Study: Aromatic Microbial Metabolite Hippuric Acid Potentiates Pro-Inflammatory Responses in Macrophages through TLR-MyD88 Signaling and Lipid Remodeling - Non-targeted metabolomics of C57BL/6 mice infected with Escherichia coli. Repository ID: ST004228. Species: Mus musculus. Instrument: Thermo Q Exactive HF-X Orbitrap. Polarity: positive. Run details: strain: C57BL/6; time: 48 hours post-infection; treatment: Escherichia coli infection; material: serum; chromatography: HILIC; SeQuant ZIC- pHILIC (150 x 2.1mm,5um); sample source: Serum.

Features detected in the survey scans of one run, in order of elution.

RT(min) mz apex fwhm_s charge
9.79 735.7886 3.3e5 19 -
9.79 336.0483 3.1e5 8 -
9.81 172.1336 2.4e6 63 -
9.81 277.1398 2.0e6 7 1
9.81 270.1009 9.9e5 9 1
9.81 212.0438 5.2e5 9 -
9.81 166.0867 2.9e5 22 -
9.83 692.3886 4.0e5 20 -
9.85 171.1132 6.9e6 40 -
9.85 194.0850 6.7e6 7 -
9.85 235.0929 2.8e6 8 1
9.85 735.6638 6.8e5 6 -
9.85 726.2816 5.5e5 6 -
9.85 653.9790 4.3e5 10 -
9.85 238.0748 4.3e5 11 -
9.85 692.4470 3.7e5 6 -
9.87 59.0607 4.8e6 8 -
9.87 175.0830 4.0e6 6 -
9.87 212.0899 6.9e5 20 -
9.87 692.2708 5.6e5 11 -
9.87 64.0161 5.0e5 20 -
9.87 692.5667 4.3e5 7 -
9.87 735.4128 3.8e5 6 2
9.87 726.4063 2.9e5 9 -
9.89 263.0135 3.4e6 9 1
9.89 271.0277 1.1e6 9 -
9.89 212.0906 7.1e5 5 -
9.89 692.5069 4.8e5 14 -
9.89 735.7253 3.9e5 8 -
9.89 469.1065 3.6e5 8 -
9.91 239.1394 4.4e6 62 -
9.91 262.1038 3.7e6 5 -
9.91 234.0775 1.9e6 17 1
9.91 172.0721 1.1e6 10 -
9.91 217.0324 6.0e5 12 -
9.91 692.3296 5.7e5 5 -
9.91 292.1143 5.1e5 9 -
9.91 248.0425 4.6e5 10 -
9.91 278.9874 3.2e5 9 -
9.93 735.4744 4.3e5 15 -
9.93 190.9932 3.4e5 8 -
9.95 161.1289 1.7e6 11 1
9.95 278.1252 8.5e5 11 -
9.95 735.5997 5.3e5 16 -
9.95 692.1537 3.5e5 10 -
9.95 351.1226 2.9e5 8 -
9.96 262.1039 5.1e6 5 1
9.96 105.0743 1.2e6 28 -
9.96 168.0296 5.9e5 9 -
9.96 180.0870 5.8e5 7 -
9.96 653.8673 4.4e5 11 -
9.96 654.0333 3.5e5 6 -
9.98 164.0087 4.0e5 8 -
10.00 203.0531 1.2e6 9 -
10.00 314.1239 6.1e5 10 -
10.02 164.0744 9.9e5 9 -
10.02 735.5376 4.3e5 18 -
10.04 180.0885 9.2e5 7 -
10.06 142.0268 4.6e6 11 1
10.06 459.9034 6.3e5 9 -
10.08 91.0545 1.6e6 244 -
10.08 336.8946 1.4e6 23 -
10.10 438.8431 9.9e5 15 -
10.10 433.8877 4.3e5 12 -
10.10 654.7718 3.4e5 12 -
10.12 198.0977 4.7e6 11 1
10.12 416.8611 4.6e6 11 1
10.12 98.9845 4.0e6 10 -
10.12 196.9616 1.9e6 8 -
10.12 279.0481 8.1e5 8 -
10.12 140.0111 7.2e5 9 -
10.12 116.0110 6.5e5 11 -
10.12 400.9013 4.2e5 11 -
10.12 469.1066 3.5e5 9 -
10.13 59.0607 4.4e6 5 -
10.13 120.9665 3.8e5 11 -
10.15 116.1073 8.9e5 18 -
10.15 205.0824 8.3e5 9 -
10.15 152.0710 3.9e5 9 -
10.15 198.0767 3.2e5 10 -
10.17 483.0157 3.5e6 12 1
10.17 143.1183 6.3e5 14 -
10.17 580.9928 5.4e5 12 -
10.17 201.9842 4.7e5 10 -
10.19 59.0607 5.5e6 9 -
10.19 141.1138 2.6e6 35 -
10.19 61.0400 2.3e6 75 -
10.19 144.9825 1.4e6 414 -
10.19 370.0743 6.6e5 12 -
10.19 298.0530 3.8e5 12 -
10.19 110.0604 3.2e5 11 -
10.21 126.0917 4.8e5 15 -
10.23 212.0902 7.5e5 31 -
10.25 109.0287 2.0e6 9 1
10.27 278.0640 3.8e5 18 -
10.28 176.9717 2.6e6 36 -
10.28 484.1173 3.6e5 9 -
10.30 239.1395 3.9e6 9 -
10.30 276.1559 3.2e6 9 1
10.30 338.1450 5.0e5 33 -
